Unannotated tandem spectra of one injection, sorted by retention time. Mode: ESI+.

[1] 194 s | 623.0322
289.9429[75] / 331.9532[114] / 351.9603[88] / 393.9708[262] / 413.9755[160] / 415.9714[152] / 455.9860[248] / 457.9814[61] / 475.9932[258] / 477.9883[400] / 540.0053[999] / 541.0082[116] / 558.0161[330] / 623.0305[922]

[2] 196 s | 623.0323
289.9435[68] / 331.9537[86] / 351.9604[92] / 393.9699[240] / 413.9759[143] / 415.9732[135] / 455.9873[210] / 457.9819[58] / 475.9930[235] / 477.9887[418] / 540.0055[999] / 541.0101[111] / 558.0168[372] / 623.0313[918]

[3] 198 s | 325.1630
109.1053[85] / 119.0876[119] / 125.0568[88] / 133.1019[100] / 137.0974[129] / 145.0994[84] / 191.1053[90] / 221.1184[94] / 227.1410[112] / 281.1788[108] / 307.1501[98] / 323.1477[214] / 323.1835[99] / 325.1614[999]

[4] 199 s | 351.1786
107.0846[198] / 133.1016[99] / 135.0799[128] / 135.1170[135] / 145.1024[106] / 149.0956[94] / 159.0885[105] / 175.1128[128] / 189.0913[104] / 289.1389[200] / 293.1407[94] / 335.1453[199] / 349.1637[122] / 351.1800[999]

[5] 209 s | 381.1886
125.0607[37] / 147.1152[55] / 153.0878[42] / 156.1372[244] / 169.0995[41] / 179.0739[38] / 183.1497[445] / 184.1516[110] / 189.1269[41] / 199.1307[51] / 213.1290[47] / 363.1807[119] / 379.1734[465] / 381.1871[999]

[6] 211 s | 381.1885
109.0626[91] / 125.0577[62] / 135.1177[65] / 147.1191[68] / 151.1104[77] / 157.1028[69] / 161.0955[95] / 201.1301[64] / 205.1305[61] / 233.0804[86] / 335.1812[111] / 361.1585[62] / 379.1721[799] / 381.1869[999]

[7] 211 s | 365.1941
107.0864[123] / 123.0805[121] / 135.1171[142] / 163.1102[124] / 171.1157[150] / 183.0999[141] / 193.0847[151] / 225.1099[242] / 303.1557[156] / 321.1725[164] / 349.2039[166] / 363.1441[199] / 363.1736[278] / 365.1918[999]

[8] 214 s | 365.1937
105.0711[121] / 109.1030[151] / 133.1006[165] / 147.0793[113] / 165.0880[117] / 213.1353[125] / 247.1316[121] / 303.1550[179] / 305.1684[154] / 321.1675[182] / 349.1990[118] / 363.1476[107] / 363.1760[226] / 365.1905[999]

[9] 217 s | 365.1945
135.1156[97] / 145.1023[134] / 147.0806[91] / 157.0983[89] / 159.1153[86] / 173.0970[76] / 227.1432[82] / 241.1228[76] / 321.1671[102] / 321.1990[77] / 323.1790[77] / 347.1829[77] / 363.1779[246] / 365.1924[999]

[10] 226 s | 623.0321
289.9434[69] / 331.9533[131] / 351.9592[75] / 393.9702[224] / 413.9757[146] / 415.9734[140] / 455.9862[215] / 457.9819[66] / 475.9928[250] / 477.9893[366] / 540.0058[999] / 541.0081[102] / 558.0165[339] / 623.0308[911]

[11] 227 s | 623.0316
289.9420[65] / 331.9536[128] / 351.9594[109] / 393.9711[220] / 413.9757[145] / 415.9735[125] / 455.9868[216] / 457.9831[67] / 475.9954[221] / 477.9897[382] / 540.0061[999] / 541.0086[114] / 558.0165[344] / 623.0312[936]

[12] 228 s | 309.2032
95.0857[43] / 105.0702[46] / 119.0865[65] / 149.0966[41] / 151.1110[42] / 161.0941[61] / 163.1157[42] / 177.0922[55] / 211.1519[45] / 231.1412[75] / 249.1606[50] / 265.1426[48] / 291.1898[64] / 309.2045[999]

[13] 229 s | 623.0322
289.9428[66] / 331.9536[140] / 351.9588[91] / 393.9709[198] / 413.9774[124] / 415.9717[151] / 455.9864[196] / 457.9829[55] / 475.9933[224] / 477.9876[370] / 540.0059[999] / 541.0085[106] / 558.0159[333] / 623.0309[851]

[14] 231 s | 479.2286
107.0866[152] / 119.0868[184] / 133.1023[129] / 147.1165[158] / 159.1168[238] / 177.0906[153] / 187.1141[169] / 201.1250[138] / 255.1400[167] / 461.2137[147] / 463.2322[159] / 477.2051[199] / 477.2451[349] / 479.2231[999]

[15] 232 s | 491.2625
109.0665[164] / 119.0843[142] / 123.0816[138] / 133.1022[154] / 147.0808[196] / 153.0921[138] / 173.0955[181] / 175.1126[162] / 183.1113[147] / 189.1291[142] / 431.2413[157] / 473.2511[235] / 489.2535[312] / 491.2576[999]

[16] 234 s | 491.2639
121.1023[208] / 133.1001[181] / 135.0809[154] / 135.1173[146] / 145.1024[182] / 161.1329[206] / 175.1121[148] / 187.1119[167] / 187.1477[146] / 205.1586[157] / 207.0993[147] / 489.2445[362] / 489.2874[158] / 491.2595[999]

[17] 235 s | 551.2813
109.0987[102] / 123.0788[218] / 150.0954[95] / 163.0748[104] / 173.0967[93] / 173.1314[168] / 187.1117[131] / 199.1421[130] / 205.1195[95] / 209.1187[131] / 257.1507[117] / 513.2863[95] / 549.2993[500] / 551.2829[999]

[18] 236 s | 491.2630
111.0842[148] / 121.1036[137] / 133.1013[158] / 147.0843[161] / 147.1186[183] / 149.0934[140] / 161.0969[233] / 185.1311[207] / 207.1387[143] / 211.1454[160] / 305.1455[153] / 475.2608[218] / 489.2400[235] / 491.2596[999]

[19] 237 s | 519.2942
121.0996[656] / 147.1178[568] / 149.0977[538] / 161.0974[679] / 163.1088[740] / 173.1325[992] / 175.1090[688] / 185.1316[604] / 187.1134[658] / 187.1494[752] / 191.1061[574] / 195.1039[547] / 229.1582[606] / 501.2831[999]

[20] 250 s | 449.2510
105.0720[193] / 131.0863[134] / 133.1007[184] / 157.1000[196] / 159.1181[155] / 161.0949[140] / 177.0937[146] / 191.1056[160] / 217.0891[158] / 241.1591[131] / 405.2298[131] / 447.1997[168] / 447.2320[225] / 449.2484[999]

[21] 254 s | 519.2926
107.0870[291] / 119.0835[280] / 121.1017[367] / 123.0812[335] / 133.0986[283] / 159.1151[518] / 161.1323[340] / 175.1121[325] / 199.1088[311] / 205.1223[359] / 227.1415[449] / 285.1431[315] / 517.2678[419] / 519.2896[999]

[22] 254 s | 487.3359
109.1036[146] / 135.1160[158] / 147.1178[154] / 149.1324[163] / 173.0966[151] / 175.1503[172] / 187.1512[182] / 189.1278[145] / 201.1253[157] / 203.1433[153] / 205.1562[163] / 213.1277[183] / 229.1581[151] / 487.3429[999]

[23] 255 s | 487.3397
133.1013[264] / 135.0806[243] / 143.0879[236] / 145.1011[237] / 159.1171[330] / 185.1316[207] / 187.1140[223] / 187.1458[272] / 189.1266[214] / 201.1252[287] / 231.1423[206] / 253.1604[239] / 469.3371[254] / 487.3374[999]

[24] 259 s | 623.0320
289.9440[75] / 331.9538[132] / 351.9582[92] / 393.9696[239] / 413.9763[139] / 415.9735[147] / 455.9870[180] / 457.9806[55] / 475.9934[232] / 477.9891[388] / 540.0059[999] / 541.0056[114] / 558.0162[344] / 623.0322[944]

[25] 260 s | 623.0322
289.9442[69] / 290.9283[60] / 331.9534[109] / 351.9609[71] / 393.9704[226] / 413.9767[143] / 415.9720[138] / 455.9871[202] / 475.9934[213] / 477.9900[386] / 540.0055[999] / 541.0106[99] / 558.0152[288] / 623.0310[828]

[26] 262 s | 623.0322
289.9463[75] / 331.9534[131] / 351.9604[89] / 393.9697[263] / 413.9779[144] / 415.9730[143] / 455.9875[169] / 457.9843[57] / 475.9933[236] / 477.9891[337] / 540.0066[999] / 541.0089[105] / 558.0162[329] / 623.0312[875]

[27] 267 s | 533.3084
121.1009[291] / 137.0978[259] / 157.0968[293] / 173.1000[240] / 191.1430[332] / 217.1217[251] / 223.1048[263] / 231.1342[299] / 297.1926[261] / 309.1822[255] / 515.3021[247] / 531.2933[691] / 531.3384[303] / 533.3069[999]

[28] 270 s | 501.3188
119.0859[352] / 133.0997[333] / 147.1152[275] / 159.1159[326] / 161.0955[284] / 171.1169[286] / 173.1318[459] / 183.1146[331] / 187.1468[443] / 201.1274[404] / 231.1358[345] / 267.1761[308] / 483.3144[293] / 501.3173[999]

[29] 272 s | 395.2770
127.0441[95] / 131.0842[161] / 135.1167[185] / 141.0597[94] / 157.1004[106] / 159.1141[95] / 177.0895[118] / 199.1432[102] / 285.1840[138] / 377.2684[158] / 379.2453[144] / 393.2321[112] / 393.2632[227] / 395.2759[999]

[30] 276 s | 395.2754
107.0878[87] / 123.1133[76] / 149.0956[75] / 161.0957[89] / 187.0676[57] / 187.1450[55] / 193.0841[57] / 233.1486[80] / 333.1970[55] / 351.2612[58] / 377.2303[97] / 379.2768[132] / 393.2425[64] / 395.2761[999]

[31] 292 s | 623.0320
289.9443[70] / 331.9528[139] / 351.9606[86] / 393.9705[205] / 413.9756[151] / 415.9709[167] / 455.9864[185] / 457.9809[66] / 475.9943[259] / 477.9890[397] / 540.0054[999] / 541.0058[124] / 558.0163[358] / 623.0313[839]

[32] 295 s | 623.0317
289.9428[56] / 331.9527[130] / 351.9593[79] / 393.9716[212] / 413.9757[143] / 415.9723[132] / 455.9868[198] / 457.9825[55] / 475.9927[200] / 477.9898[367] / 540.0066[954] / 541.0096[126] / 558.0170[328] / 623.0312[999]

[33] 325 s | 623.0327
289.9436[88] / 331.9536[133] / 351.9612[99] / 393.9700[254] / 413.9788[203] / 415.9732[149] / 455.9875[209] / 457.9815[73] / 475.9939[250] / 477.9888[374] / 540.0052[999] / 541.0093[116] / 558.0148[303] / 623.0309[872]

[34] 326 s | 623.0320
289.9431[76] / 331.9538[125] / 351.9623[88] / 393.9697[243] / 413.9763[160] / 415.9719[147] / 455.9875[207] / 457.9819[69] / 475.9937[226] / 477.9888[399] / 540.0058[999] / 541.0118[114] / 558.0173[298] / 623.0329[886]

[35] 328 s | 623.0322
289.9435[68] / 331.9537[121] / 351.9586[93] / 393.9695[176] / 413.9758[166] / 415.9724[134] / 455.9862[162] / 457.9847[62] / 475.9935[206] / 477.9900[363] / 540.0054[999] / 541.0071[103] / 558.0171[343] / 623.0314[996]

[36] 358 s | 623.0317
289.9443[75] / 331.9543[121] / 351.9606[94] / 393.9697[245] / 413.9772[155] / 415.9724[151] / 455.9860[210] / 457.9843[66] / 475.9929[258] / 477.9900[408] / 540.0054[999] / 541.0104[149] / 558.0156[345] / 623.0310[890]

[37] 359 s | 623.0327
289.9443[87] / 331.9517[117] / 351.9624[89] / 393.9708[212] / 413.9773[149] / 415.9738[133] / 455.9865[208] / 457.9817[73] / 475.9930[242] / 477.9891[425] / 540.0049[999] / 541.0089[116] / 558.0159[321] / 623.0316[896]

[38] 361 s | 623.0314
331.9540[111] / 351.9616[81] / 353.9557[65] / 393.9706[229] / 413.9764[153] / 415.9738[139] / 455.9879[217] / 457.9833[55] / 475.9926[200] / 477.9887[366] / 540.0068[999] / 541.0088[114] / 558.0157[350] / 623.0317[907]

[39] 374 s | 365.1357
109.0652[42] / 151.9842[24] / 159.0937[31] / 164.0814[59] / 184.0714[51] / 219.1444[29] / 243.0984[110] / 251.1078[26] / 265.1499[34] / 271.1830[32] / 318.2413[26] / 322.1904[24] / 363.1795[26] / 365.1364[999]

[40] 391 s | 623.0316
289.9437[84] / 331.9548[120] / 351.9602[94] / 393.9704[232] / 413.9795[138] / 415.9712[114] / 455.9872[204] / 457.9820[85] / 475.9933[274] / 477.9891[419] / 540.0051[999] / 541.0073[133] / 558.0148[284] / 623.0303[915]

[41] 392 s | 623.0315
289.9431[87] / 331.9533[95] / 351.9592[78] / 373.9647[48] / 393.9699[256] / 413.9752[141] / 415.9729[122] / 455.9869[204] / 475.9933[223] / 477.9906[337] / 540.0051[999] / 541.0078[101] / 558.0164[285] / 623.0308[847]

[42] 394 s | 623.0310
289.9431[65] / 331.9554[111] / 351.9600[96] / 393.9700[243] / 413.9771[155] / 415.9727[146] / 455.9846[212] / 457.9847[79] / 475.9950[215] / 477.9894[337] / 540.0048[999] / 541.0087[115] / 558.0167[307] / 623.0316[864]

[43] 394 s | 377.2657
145.0978[93] / 157.1008[180] / 181.1027[149] / 208.1276[181] / 209.1330[303] / 211.1479[103] / 223.1477[150] / 235.1481[172] / 236.1526[111] / 249.1657[219] / 250.1685[273] / 251.1747[111] / 375.2994[291] / 377.2627[999]

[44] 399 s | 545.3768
107.0875[157] / 109.1026[126] / 119.0852[119] / 122.1064[110] / 189.1357[87] / 191.1802[133] / 243.1360[86] / 272.2127[77] / 479.3784[82] / 501.3886[145] / 502.4079[135] / 503.3688[77] / 543.3469[82] / 545.3810[999]

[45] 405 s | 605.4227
111.0827[20] / 137.1334[30] / 141.0335[23] / 163.0696[21] / 177.1603[20] / 179.1093[28] / 189.1400[19] / 204.0782[20] / 363.2747[28] / 399.1841[21] / 424.3318[19] / 549.2399[24] / 603.4366[25] / 605.4230[999]

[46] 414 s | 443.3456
107.0854[677] / 109.0980[476] / 131.0838[506] / 145.1045[503] / 149.1358[767] / 171.1177[582] / 173.1326[694] / 175.1111[554] / 177.1633[955] / 185.1314[999] / 187.1524[715] / 189.1320[575] / 200.1490[524] / 251.1749[510]

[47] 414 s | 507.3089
97.1028[62] / 109.0997[125] / 139.0765[80] / 147.1100[95] / 152.0724[79] / 165.0584[57] / 185.1211[57] / 187.1491[62] / 203.1443[71] / 461.3025[62] / 505.2888[66] / 505.3414[66] / 505.3786[111] / 507.3112[999]

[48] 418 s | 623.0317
289.9435[76] / 331.9547[143] / 351.9609[88] / 393.9707[313] / 413.9770[168] / 415.9712[146] / 455.9868[204] / 475.9938[251] / 477.9885[471] / 540.0046[999] / 541.0105[126] / 558.0176[319] / 607.2571[95] / 623.0306[829]

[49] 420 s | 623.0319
331.9535[131] / 393.9708[224] / 413.9771[179] / 455.9878[193] / 475.9917[205] / 477.9902[318] / 530.2543[202] / 540.0068[999] / 546.2490[184] / 547.2546[188] / 558.0175[301] / 606.2711[574] / 607.2716[200] / 623.0329[932]

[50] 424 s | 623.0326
289.9442[75] / 331.9536[125] / 351.9612[92] / 393.9710[195] / 413.9760[135] / 415.9726[155] / 455.9869[199] / 457.9827[72] / 475.9925[230] / 477.9884[429] / 540.0061[999] / 541.0100[113] / 558.0162[343] / 623.0314[843]

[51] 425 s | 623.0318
289.9453[80] / 331.9555[122] / 351.9599[92] / 393.9702[220] / 413.9770[141] / 415.9705[128] / 455.9854[200] / 475.9937[234] / 477.9901[395] / 478.9851[58] / 540.0059[999] / 541.0115[116] / 558.0153[335] / 623.0307[989]

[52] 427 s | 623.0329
289.9416[80] / 331.9539[123] / 351.9599[84] / 393.9726[186] / 413.9778[176] / 415.9721[133] / 455.9860[190] / 475.9923[261] / 477.9879[423] / 478.9925[51] / 540.0049[999] / 541.0090[144] / 558.0167[327] / 623.0302[996]

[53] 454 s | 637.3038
147.1165[114] / 337.0223[149] / 435.1772[89] / 467.2140[104] / 479.2440[145] / 538.2529[96] / 551.2678[215] / 552.2697[999] / 553.2767[299] / 561.2377[91] / 579.2525[140] / 581.2479[128] / 607.2542[129] / 635.2857[268]

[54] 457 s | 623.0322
289.9423[55] / 329.9580[51] / 331.9527[122] / 351.9568[66] / 393.9695[232] / 413.9759[149] / 415.9696[119] / 455.9884[182] / 475.9936[210] / 477.9891[370] / 540.0060[978] / 541.0076[104] / 558.0146[297] / 623.0309[999]

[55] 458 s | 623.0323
289.9424[78] / 331.9537[145] / 351.9612[115] / 393.9696[229] / 413.9753[176] / 415.9727[157] / 455.9871[220] / 457.9810[84] / 475.9957[255] / 477.9897[383] / 540.0053[999] / 541.0067[117] / 558.0166[350] / 623.0310[978]

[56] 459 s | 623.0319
289.9451[67] / 331.9524[100] / 351.9587[116] / 393.9706[265] / 413.9747[128] / 415.9702[135] / 455.9868[168] / 457.9837[106] / 475.9918[243] / 477.9875[354] / 540.0057[936] / 541.0099[130] / 558.0153[332] / 623.0325[999]

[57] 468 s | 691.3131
119.0862[41] / 121.1003[44] / 137.1324[42] / 165.0923[44] / 184.0754[56] / 307.1501[58] / 429.3625[41] / 534.2483[42] / 573.4918[46] / 593.2739[103] / 594.2797[52] / 631.3024[104] / 689.4323[59] / 691.3099[999]

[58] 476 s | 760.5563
111.0818[42] / 126.0922[35] / 138.0907[117] / 145.1024[37] / 156.1002[47] / 184.0733[999] / 185.0765[107] / 272.2571[132] / 273.2219[36] / 274.2532[49] / 275.2503[40] / 290.2479[105] / 292.2621[36] / 580.4996[39]

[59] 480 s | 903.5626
503.2424[205] / 521.2512[116] / 537.2485[292] / 538.2563[411] / 539.2613[130] / 565.2444[399] / 566.2479[141] / 581.2752[178] / 607.2594[184] / 624.2558[147] / 625.2653[999] / 626.2699[311] / 885.5464[120] / 903.5702[683]

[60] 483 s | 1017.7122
205.1581[68] / 205.1948[102] / 219.2110[158] / 405.3491[77] / 423.3614[697] / 424.3636[216] / 437.3432[73] / 483.3832[178] / 519.3434[719] / 520.3472[194] / 521.3578[999] / 522.3627[272] / 523.3744[516] / 524.3781[95]

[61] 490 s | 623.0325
289.9430[72] / 331.9528[86] / 351.9605[86] / 353.9552[62] / 393.9702[231] / 413.9777[145] / 415.9706[149] / 455.9864[190] / 475.9945[237] / 477.9890[368] / 540.0066[999] / 541.0067[129] / 558.0158[358] / 623.0308[952]

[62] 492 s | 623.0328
331.9553[97] / 351.9592[82] / 393.9708[263] / 413.9767[118] / 415.9726[139] / 455.9860[161] / 457.9815[65] / 475.9919[252] / 477.9892[442] / 478.9900[62] / 540.0062[999] / 541.0118[108] / 558.0148[291] / 623.0307[921]

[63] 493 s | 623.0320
289.9431[59] / 331.9539[160] / 351.9606[94] / 393.9706[252] / 413.9773[111] / 415.9724[129] / 455.9871[210] / 457.9843[63] / 475.9933[226] / 477.9888[386] / 540.0057[999] / 541.0084[125] / 558.0159[370] / 623.0323[891]

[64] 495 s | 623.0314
289.9447[60] / 331.9545[126] / 353.9571[60] / 393.9710[221] / 413.9779[125] / 415.9706[131] / 455.9888[153] / 457.9849[65] / 475.9927[219] / 477.9907[346] / 540.0066[999] / 541.0082[143] / 558.0173[265] / 623.0322[918]

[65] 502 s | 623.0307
331.9545[116] / 393.9698[240] / 413.9776[175] / 415.9734[138] / 455.9881[220] / 475.9932[218] / 477.9887[356] / 540.0062[999] / 541.0081[112] / 558.0174[362] / 561.2836[318] / 562.2900[116] / 621.3079[839] / 623.0315[835]

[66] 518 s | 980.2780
167.0558[301] / 225.0431[381] / 239.0946[819] / 240.0958[220] / 299.0623[999] / 300.0629[280] / 355.0692[717] / 356.0711[224] / 359.0280[544] / 360.0286[229] / 415.0367[228] / 429.0888[559] / 430.0896[210] / 503.1083[244]

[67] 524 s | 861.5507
149.0588[65] / 163.1111[103] / 267.1227[64] / 415.1761[999] / 416.1776[245] / 471.2366[780] / 472.2448[203] / 527.3007[675] / 528.3009[182] / 563.2257[148] / 581.2387[116] / 619.2902[105] / 675.3519[134] / 731.4146[81]

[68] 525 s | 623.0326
289.9442[95] / 331.9542[127] / 351.9594[74] / 393.9708[209] / 413.9743[140] / 415.9716[141] / 455.9879[199] / 457.9837[69] / 475.9936[256] / 477.9901[375] / 540.0054[999] / 541.0086[131] / 558.0159[327] / 623.0317[916]

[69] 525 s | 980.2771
167.0556[349] / 225.0424[298] / 239.0948[899] / 240.0955[161] / 299.0616[999] / 300.0610[260] / 355.0704[627] / 356.0704[234] / 359.0288[518] / 360.0269[200] / 415.0366[214] / 429.0889[515] / 430.0883[198] / 503.1083[156]

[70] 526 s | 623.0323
289.9442[73] / 331.9563[138] / 351.9608[99] / 393.9696[288] / 413.9773[153] / 415.9730[188] / 455.9877[228] / 457.9826[62] / 475.9946[266] / 477.9894[375] / 540.0067[999] / 541.0085[117] / 558.0178[353] / 623.0322[876]

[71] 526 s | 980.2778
167.0549[325] / 225.0441[302] / 239.0946[870] / 281.0524[160] / 299.0614[999] / 300.0623[274] / 355.0698[703] / 356.0712[192] / 359.0285[497] / 360.0270[196] / 415.0366[262] / 429.0881[545] / 430.0894[229] / 503.1079[192]

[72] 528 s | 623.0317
289.9445[63] / 331.9543[126] / 351.9593[69] / 393.9717[216] / 413.9767[141] / 415.9724[117] / 455.9869[187] / 457.9856[59] / 475.9917[190] / 477.9892[378] / 540.0060[999] / 541.0093[131] / 558.0164[316] / 623.0308[991]

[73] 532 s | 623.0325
189.1634[111] / 289.9415[77] / 331.9535[147] / 351.9596[84] / 393.9709[189] / 413.9767[137] / 415.9723[130] / 455.9867[210] / 475.9937[213] / 477.9880[361] / 540.0065[948] / 541.0116[103] / 558.0170[307] / 623.0322[999]

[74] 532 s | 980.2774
167.0549[316] / 221.0839[170] / 225.0423[397] / 239.0940[823] / 299.0609[999] / 300.0624[274] / 355.0693[793] / 356.0708[245] / 359.0277[651] / 360.0296[176] / 415.0358[236] / 429.0889[731] / 430.0883[195] / 503.1066[292]

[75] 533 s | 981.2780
167.0560[355] / 221.0850[182] / 225.0419[384] / 239.0946[771] / 240.0963[170] / 299.0611[999] / 300.0628[300] / 355.0687[714] / 356.0710[325] / 359.0294[569] / 415.0351[260] / 429.0890[521] / 430.0874[255] / 503.1074[228]

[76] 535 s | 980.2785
167.0548[367] / 225.0430[396] / 239.0948[853] / 240.0955[151] / 299.0617[999] / 300.0618[290] / 355.0699[683] / 356.0718[238] / 359.0290[569] / 360.0293[172] / 415.0352[214] / 429.0891[482] / 430.0922[186] / 503.1060[190]

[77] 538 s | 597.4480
109.0992[13] / 147.1146[13] / 189.1262[16] / 203.0668[18] / 270.1219[26] / 271.1281[14] / 411.3621[423] / 412.3628[107] / 443.3489[27] / 444.3499[15] / 469.3691[35] / 470.3677[13] / 487.3741[70] / 597.4478[999]

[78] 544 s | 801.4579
255.2121[21] / 472.1523[70] / 492.1719[129] / 533.2549[524] / 534.2561[144] / 535.2600[39] / 560.2396[21] / 565.2828[21] / 575.2772[22] / 592.2665[490] / 593.2760[999] / 594.2790[384] / 595.2798[66] / 801.4572[478]

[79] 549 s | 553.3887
98.0685[41] / 113.0737[43] / 151.0723[40] / 151.1151[49] / 153.0969[38] / 187.0895[43] / 244.0725[38] / 261.1114[38] / 269.0821[80] / 287.0919[999] / 288.0951[173] / 550.6319[344] / 551.6332[304] / 553.3895[546]

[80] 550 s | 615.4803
169.0496[38] / 169.0895[51] / 177.0875[999] / 178.0917[126] / 191.1801[72] / 193.1192[431] / 195.0616[63] / 217.0933[36] / 223.0592[41] / 241.0689[81] / 309.2017[75] / 337.2368[185] / 338.2426[46] / 469.3459[70]

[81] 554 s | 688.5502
111.0450[56] / 125.0607[37] / 135.1156[41] / 163.1125[101] / 181.1222[999] / 182.1254[95] / 183.1368[90] / 205.1204[41] / 231.1034[79] / 273.1861[64] / 301.1797[497] / 302.1830[110] / 319.1902[87] / 329.1753[46]

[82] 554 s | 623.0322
181.1227[470] / 301.1785[96] / 331.9551[142] / 351.9619[102] / 393.9708[187] / 413.9760[126] / 415.9731[114] / 455.9870[202] / 475.9943[211] / 477.9894[356] / 540.0063[907] / 541.0066[125] / 558.0142[319] / 623.0313[999]

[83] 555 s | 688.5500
111.0447[126] / 135.1162[49] / 163.1112[85] / 177.1263[50] / 181.1223[999] / 182.1257[119] / 183.1382[108] / 231.1005[103] / 273.1867[56] / 283.1711[48] / 301.1790[461] / 302.1827[90] / 319.1900[110] / 329.1727[49]

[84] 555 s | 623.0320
181.1226[236] / 301.1808[185] / 331.9543[73] / 351.9586[87] / 393.9686[257] / 413.9746[205] / 415.9730[110] / 455.9854[229] / 475.9943[240] / 477.9872[347] / 540.0045[907] / 541.0106[104] / 558.0181[292] / 623.0311[999]

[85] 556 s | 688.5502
163.1116[118] / 177.1252[104] / 181.1219[765] / 182.1251[81] / 183.1366[323] / 231.1010[185] / 264.2669[88] / 273.1859[95] / 282.2780[165] / 283.1674[88] / 301.1798[999] / 302.1818[223] / 307.2968[73] / 319.1886[139]

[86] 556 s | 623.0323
289.9438[85] / 351.9618[87] / 393.9708[177] / 413.9741[144] / 415.9707[179] / 437.3449[82] / 455.9854[190] / 457.9833[82] / 475.9904[168] / 477.9896[486] / 540.0048[999] / 541.0093[113] / 558.0160[301] / 623.0308[943]

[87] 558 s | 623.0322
331.9522[84] / 351.9566[91] / 393.9698[223] / 413.9752[157] / 415.9745[152] / 437.3421[120] / 455.9864[206] / 457.9833[74] / 475.9966[195] / 477.9883[357] / 540.0060[999] / 541.0105[130] / 558.0140[296] / 623.0322[836]

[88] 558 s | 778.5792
113.0573[28] / 138.1361[28] / 149.1022[27] / 165.0924[31] / 181.1226[38] / 184.0753[71] / 225.1649[31] / 241.1620[48] / 331.1916[32] / 411.3654[46] / 423.3546[46] / 427.3466[30] / 465.3608[35] / 778.5799[999]

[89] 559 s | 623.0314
291.9372[81] / 331.9532[108] / 351.9585[111] / 393.9698[209] / 395.9659[75] / 413.9771[137] / 415.9706[141] / 455.9854[227] / 475.9926[259] / 477.9882[407] / 540.0063[971] / 541.0066[126] / 558.0156[367] / 623.0332[999]

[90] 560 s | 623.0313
289.9440[92] / 291.9398[76] / 331.9531[121] / 393.9699[216] / 413.9807[144] / 415.9715[177] / 455.9887[201] / 457.9868[93] / 475.9921[240] / 477.9906[430] / 540.0053[999] / 541.0109[137] / 558.0153[323] / 623.0316[987]

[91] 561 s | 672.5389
109.0994[63] / 148.1237[52] / 149.1353[119] / 161.0957[53] / 181.1210[86] / 190.8988[124] / 193.0466[90] / 211.0646[113] / 213.0766[999] / 214.0784[142] / 217.1354[50] / 299.0230[49] / 343.2368[49] / 574.4946[64]

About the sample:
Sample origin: Atta texana
Acquired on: maXis
Study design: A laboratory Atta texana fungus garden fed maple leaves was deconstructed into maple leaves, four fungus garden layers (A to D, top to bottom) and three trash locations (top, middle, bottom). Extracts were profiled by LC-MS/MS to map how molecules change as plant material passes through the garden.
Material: fungus garden
Extract: dichloromethane-methanol (2:1)
Setting: fungus garden layer D
Method: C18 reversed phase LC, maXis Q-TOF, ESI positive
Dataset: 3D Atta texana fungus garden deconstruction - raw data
